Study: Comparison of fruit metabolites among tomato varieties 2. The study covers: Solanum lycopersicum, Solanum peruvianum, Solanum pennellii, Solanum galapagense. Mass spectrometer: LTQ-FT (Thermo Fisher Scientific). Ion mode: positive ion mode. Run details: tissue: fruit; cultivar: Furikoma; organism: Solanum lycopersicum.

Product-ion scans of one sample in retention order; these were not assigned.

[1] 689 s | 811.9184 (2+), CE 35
{"mz_values": [666.1028, 666.9777, 680.5301, 681.3316, 722.7818, 723.5396, 728.1868, 736.7088, 737.4959, 788.9306, 794.4275, 802.5385, 1066.4138, 1067.4304, 1164.5034, 1165.4895, 1166.4144, 1167.4707, 1222.5468, 1223.5925], "intensity_values": [7, 11, 59, 8, 7, 12, 4, 37, 100, 20, 8, 6, 6, 5, 6, 11, 15, 4, 4, 7]}

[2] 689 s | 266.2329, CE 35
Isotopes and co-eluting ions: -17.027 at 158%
{"mz_values": [166.1427, 167.1531, 174.0969, 195.1021, 202.0181, 222.1079, 223.1359, 237.9686, 248.1944, 249.0512, 251.0805, 258.0819], "intensity_values": [6, 6, 6, 5, 49, 5, 5, 100, 8, 10, 8, 4]}

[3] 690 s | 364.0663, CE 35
{"mz_values": [152.1400, 217.1655], "intensity_values": [100, 5]}

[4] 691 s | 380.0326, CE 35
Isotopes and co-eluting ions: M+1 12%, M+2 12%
{"mz_values": [311.9759], "intensity_values": [100]}

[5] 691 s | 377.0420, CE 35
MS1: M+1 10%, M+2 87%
{"mz_values": [308.0366, 309.0080], "intensity_values": [30, 100]}

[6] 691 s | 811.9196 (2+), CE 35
{"mz_values": [666.7167, 680.2327, 680.9603, 722.6720, 723.5281, 728.7174, 736.6518, 737.3259, 737.9918, 788.7877, 789.4241, 794.1332, 1066.5018, 1067.5099, 1164.6007, 1165.5554, 1166.4952, 1167.4417, 1222.5559, 1223.5491], "intensity_values": [12, 26, 49, 5, 15, 4, 37, 100, 24, 19, 6, 11, 6, 5, 6, 13, 17, 4, 7, 8]}

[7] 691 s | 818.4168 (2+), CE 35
{"mz_values": [472.3570, 642.3666, 666.0355, 679.9610, 688.0911, 722.3781, 722.9809, 736.5999, 744.5507, 777.8614, 778.5120, 786.6530, 800.6912, 801.5108, 808.3489, 994.4360, 1065.4564, 1066.5947, 1136.4829, 1164.4747, 1165.5520, 1221.5206, 1222.5881, 1358.6639], "intensity_values": [6, 4, 17, 39, 6, 9, 5, 64, 12, 29, 8, 100, 8, 11, 5, 7, 13, 5, 4, 33, 15, 13, 6, 6]}

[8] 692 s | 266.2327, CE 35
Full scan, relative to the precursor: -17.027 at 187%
{"mz_values": [166.0840, 167.1709, 173.9090, 202.0420, 203.1511, 221.2296, 237.9566, 238.8940, 248.0707, 249.1406], "intensity_values": [9, 5, 6, 49, 4, 7, 100, 8, 11, 9]}

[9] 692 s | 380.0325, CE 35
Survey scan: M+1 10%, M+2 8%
{"mz_values": [311.9502], "intensity_values": [100]}

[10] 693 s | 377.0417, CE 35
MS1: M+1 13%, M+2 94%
{"mz_values": [307.9826, 309.0285], "intensity_values": [32, 100]}

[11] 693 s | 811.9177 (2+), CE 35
{"mz_values": [666.6608, 667.4770, 680.1831, 680.8155, 681.4820, 722.6741, 723.5114, 728.5859, 736.8216, 737.5539, 789.0914, 793.8032, 794.5314, 802.5978, 1066.5067, 1067.3921, 1164.4398, 1165.5635, 1166.4885, 1222.5023, 1223.5787], "intensity_values": [14, 5, 28, 42, 12, 5, 18, 6, 53, 100, 26, 4, 11, 6, 7, 6, 6, 13, 18, 5, 7]}

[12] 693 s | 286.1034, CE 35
{"mz_values": [96.1221, 124.1013, 124.9791, 142.1703, 147.1634, 161.0592, 169.1906, 171.2170, 175.0948, 183.2106, 188.1244, 189.2013, 190.0292, 196.0727, 197.1906, 198.2025, 201.2365, 208.0660, 213.1441, 223.0201, 223.9218, 229.2805, 239.2651, 239.9424, 242.0041, 244.0433, 244.9763, 253.3076, 258.3169, 268.1154, 269.2589, 271.1298, 273.2556], "intensity_values": [8, 100, 10, 5, 4, 4, 15, 7, 24, 16, 18, 8, 7, 5, 5, 22, 7, 7, 7, 5, 14, 18, 10, 7, 80, 25, 22, 6, 22, 47, 7, 9, 16]}

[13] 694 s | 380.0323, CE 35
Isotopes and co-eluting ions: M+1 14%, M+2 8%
{"mz_values": [311.9221], "intensity_values": [100]}

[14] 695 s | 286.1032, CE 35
{"mz_values": [106.0145, 124.1438, 142.1177, 147.1645, 148.1359, 171.1766, 175.0931, 182.1423, 187.2344, 189.2439, 190.1498, 197.2113, 208.0585, 211.2140, 216.2620, 219.9114, 223.0592, 223.9475, 225.0781, 226.1574, 227.0263, 241.9602, 244.2364, 244.9856, 250.1674, 254.0004, 258.1576, 267.7889, 269.0837, 271.0184], "intensity_values": [9, 83, 4, 10, 9, 7, 12, 4, 5, 17, 5, 8, 13, 16, 11, 15, 25, 6, 15, 26, 10, 81, 64, 6, 4, 4, 14, 100, 12, 11]}

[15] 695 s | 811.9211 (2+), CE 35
{"mz_values": [666.2224, 667.0066, 680.2023, 680.9877, 723.2208, 723.9896, 728.1344, 736.7443, 737.4577, 788.9963, 793.8004, 794.5909, 802.6396, 1066.5861, 1067.4897, 1165.5725, 1166.5011, 1222.4493, 1223.5505], "intensity_values": [7, 9, 23, 42, 16, 5, 6, 38, 100, 30, 5, 8, 6, 6, 6, 10, 15, 6, 9]}

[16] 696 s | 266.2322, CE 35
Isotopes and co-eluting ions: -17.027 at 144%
{"mz_values": [167.1058, 173.9778, 195.1143, 202.0566, 221.7732, 223.0693, 238.0103, 248.1317, 249.0859, 250.9229], "intensity_values": [7, 6, 5, 45, 5, 5, 100, 5, 9, 7]}

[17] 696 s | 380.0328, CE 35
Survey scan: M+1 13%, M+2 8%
{"mz_values": [311.9217], "intensity_values": [100]}

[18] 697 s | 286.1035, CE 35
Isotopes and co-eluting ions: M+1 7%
{"mz_values": [98.1200, 123.1538, 124.0452, 146.9454, 155.1678, 155.9916, 170.1592, 174.2021, 174.8849, 183.1216, 197.1480, 198.1378, 211.1837, 214.1879, 223.0598, 224.1989, 225.0909, 226.1323, 227.0016, 229.1523, 230.2687, 238.2631, 239.9354, 242.0305, 243.1788, 244.2947, 245.2203, 245.8365, 248.1077, 250.2272, 254.9620, 268.2567, 269.1373, 270.9660, 273.1729, 279.8486], "intensity_values": [19, 68, 71, 76, 19, 9, 28, 12, 63, 14, 100, 19, 9, 11, 15, 98, 77, 17, 31, 13, 17, 10, 19, 73, 91, 70, 19, 47, 14, 13, 35, 38, 9, 62, 13, 9]}

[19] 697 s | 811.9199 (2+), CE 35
{"mz_values": [666.1976, 666.9722, 680.1777, 680.9600, 723.4269, 727.9355, 728.7377, 736.8571, 737.5008, 738.4860, 788.8272, 789.5851, 794.1738, 802.6468, 1066.4977, 1067.4977, 1164.4998, 1165.5574, 1166.5100, 1167.4851, 1222.5466, 1223.5085], "intensity_values": [6, 11, 19, 44, 15, 4, 6, 48, 100, 5, 24, 13, 14, 6, 5, 7, 5, 13, 18, 5, 6, 11]}

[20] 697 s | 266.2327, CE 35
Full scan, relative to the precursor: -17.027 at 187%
{"mz_values": [138.1156, 166.0466, 167.0944, 174.0060, 195.0352, 201.9760, 202.9768, 237.8857, 248.1531, 249.0972, 251.0324], "intensity_values": [4, 18, 7, 9, 8, 67, 7, 100, 8, 5, 7]}

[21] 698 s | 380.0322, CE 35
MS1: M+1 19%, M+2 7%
{"mz_values": [311.9641], "intensity_values": [100]}

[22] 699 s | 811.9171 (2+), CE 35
{"mz_values": [666.3867, 667.0248, 680.2368, 680.9776, 722.8503, 723.6057, 728.6194, 736.6535, 737.4433, 789.0134, 794.3289, 802.5510, 1066.5789, 1164.4244, 1165.4900, 1166.4539, 1222.6150, 1223.5446], "intensity_values": [7, 10, 27, 40, 6, 10, 5, 30, 100, 20, 13, 5, 5, 5, 11, 15, 4, 7]}

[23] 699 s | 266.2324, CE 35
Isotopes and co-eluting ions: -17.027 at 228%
{"mz_values": [166.0876, 167.0791, 174.1906, 195.0539, 202.0496, 238.0037, 238.9841, 248.2261, 249.1628, 251.0185], "intensity_values": [14, 8, 5, 9, 44, 100, 9, 8, 5, 7]}

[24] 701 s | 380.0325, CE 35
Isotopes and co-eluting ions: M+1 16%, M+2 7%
{"mz_values": [311.9508], "intensity_values": [100]}

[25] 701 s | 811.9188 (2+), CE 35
{"mz_values": [666.0966, 666.9803, 680.2172, 680.9339, 722.7254, 723.5723, 728.1086, 728.8447, 736.8569, 737.5630, 788.9898, 794.0815, 802.4985, 1066.4541, 1067.4514, 1164.4940, 1165.4323, 1166.5588, 1167.6230, 1222.6392, 1223.5166], "intensity_values": [8, 15, 22, 53, 6, 15, 4, 4, 62, 100, 26, 14, 8, 6, 7, 6, 11, 21, 4, 7, 7]}

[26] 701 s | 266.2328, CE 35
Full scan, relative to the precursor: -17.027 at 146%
{"mz_values": [118.9357, 144.1080, 166.0971, 167.1101, 174.0063, 192.0544, 195.1027, 202.0168, 203.1713, 222.9491, 238.0208, 238.8624, 249.2210, 257.2884], "intensity_values": [5, 11, 15, 8, 8, 5, 8, 73, 11, 7, 100, 6, 18, 6]}

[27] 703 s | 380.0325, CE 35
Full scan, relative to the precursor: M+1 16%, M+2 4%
{"mz_values": [311.9321], "intensity_values": [100]}

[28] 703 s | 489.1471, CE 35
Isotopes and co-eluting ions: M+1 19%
{"mz_values": [245.0121, 399.0132, 470.9929, 480.7764], "intensity_values": [100, 6, 9, 11]}

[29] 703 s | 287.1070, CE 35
{"mz_values": [111.1096, 125.0794, 142.9534, 149.0661, 157.0744, 161.0976, 163.1049, 175.0817, 187.1042, 189.0905, 197.0780, 213.2481, 215.0652, 222.9977, 225.0107, 226.9872, 239.1108, 241.0773, 245.0314, 246.0275, 251.2783, 259.1353, 269.1493, 270.8904, 271.9346, 277.8292], "intensity_values": [19, 26, 9, 4, 20, 4, 4, 23, 34, 9, 18, 6, 12, 42, 100, 8, 11, 16, 7, 5, 13, 4, 39, 11, 7, 14]}

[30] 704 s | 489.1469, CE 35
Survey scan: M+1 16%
{"mz_values": [226.0722, 245.0870, 357.2392], "intensity_values": [8, 100, 4]}

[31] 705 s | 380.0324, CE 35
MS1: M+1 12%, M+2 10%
{"mz_values": [311.9061], "intensity_values": [100]}

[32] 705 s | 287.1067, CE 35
{"mz_values": [111.1487, 124.8661, 136.9738, 147.0058, 157.0802, 161.1410, 174.1763, 175.0620, 177.1217, 186.9726, 189.2142, 197.1045, 198.1812, 208.9635, 211.1329, 212.0842, 215.1439, 216.1903, 223.0119, 224.9792, 226.2793, 227.2395, 230.2000, 239.1510, 241.1743, 242.3078, 243.1308, 244.2488, 245.7871, 249.1225, 257.1979, 259.1086, 269.1353, 271.1287, 276.1315, 278.9452], "intensity_values": [21, 33, 9, 7, 50, 15, 9, 31, 11, 23, 21, 14, 6, 5, 7, 10, 11, 5, 40, 100, 7, 13, 7, 23, 18, 9, 27, 9, 17, 6, 6, 14, 25, 22, 11, 5]}

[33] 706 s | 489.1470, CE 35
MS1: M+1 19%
{"mz_values": [244.8934, 254.1301, 335.2455, 339.2042, 349.2078, 357.0726, 368.7097, 389.0900, 416.4832, 443.9226, 445.2590, 470.9029, 471.9152, 480.4661], "intensity_values": [100, 7, 6, 15, 6, 5, 5, 6, 4, 5, 5, 9, 10, 19]}

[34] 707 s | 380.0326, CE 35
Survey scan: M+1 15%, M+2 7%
{"mz_values": [311.9599], "intensity_values": [100]}

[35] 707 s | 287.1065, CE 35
{"mz_values": [111.0782, 125.0320, 147.1105, 157.1627, 159.0800, 161.1799, 171.2031, 174.9326, 177.0382, 186.9951, 190.9806, 205.2402, 209.2327, 214.8594, 223.0138, 225.1090, 226.1729, 229.1808, 239.1146, 240.0720, 241.2729, 245.9655, 249.1995, 268.9594, 269.8375, 270.8064, 279.0584], "intensity_values": [8, 8, 8, 18, 9, 6, 6, 56, 4, 7, 5, 8, 4, 10, 37, 100, 9, 7, 4, 5, 9, 8, 5, 37, 13, 21, 4]}

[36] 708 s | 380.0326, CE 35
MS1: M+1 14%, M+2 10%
{"mz_values": [311.9124], "intensity_values": [100]}

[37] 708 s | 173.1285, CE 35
{"mz_values": [99.1024, 100.0064, 115.0794, 117.1102, 127.0601, 130.0886, 131.0854, 132.0707, 141.1239, 142.9086, 153.1688, 155.0078, 156.0528], "intensity_values": [6, 4, 6, 11, 21, 18, 16, 100, 4, 10, 6, 49, 21]}

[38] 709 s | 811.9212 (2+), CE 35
{"mz_values": [666.2175, 666.8724, 680.3475, 681.0328, 722.5380, 723.5335, 728.7537, 736.7917, 737.4936, 788.9183, 794.0259, 1066.6625, 1067.4559, 1165.4705, 1166.5057, 1222.5916, 1223.6146], "intensity_values": [8, 10, 34, 32, 5, 11, 9, 45, 100, 25, 10, 7, 6, 13, 15, 6, 7]}

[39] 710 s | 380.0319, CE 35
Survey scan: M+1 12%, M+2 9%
{"mz_values": [311.9486], "intensity_values": [100]}

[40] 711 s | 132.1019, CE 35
{"mz_values": [86.1060], "intensity_values": [100]}
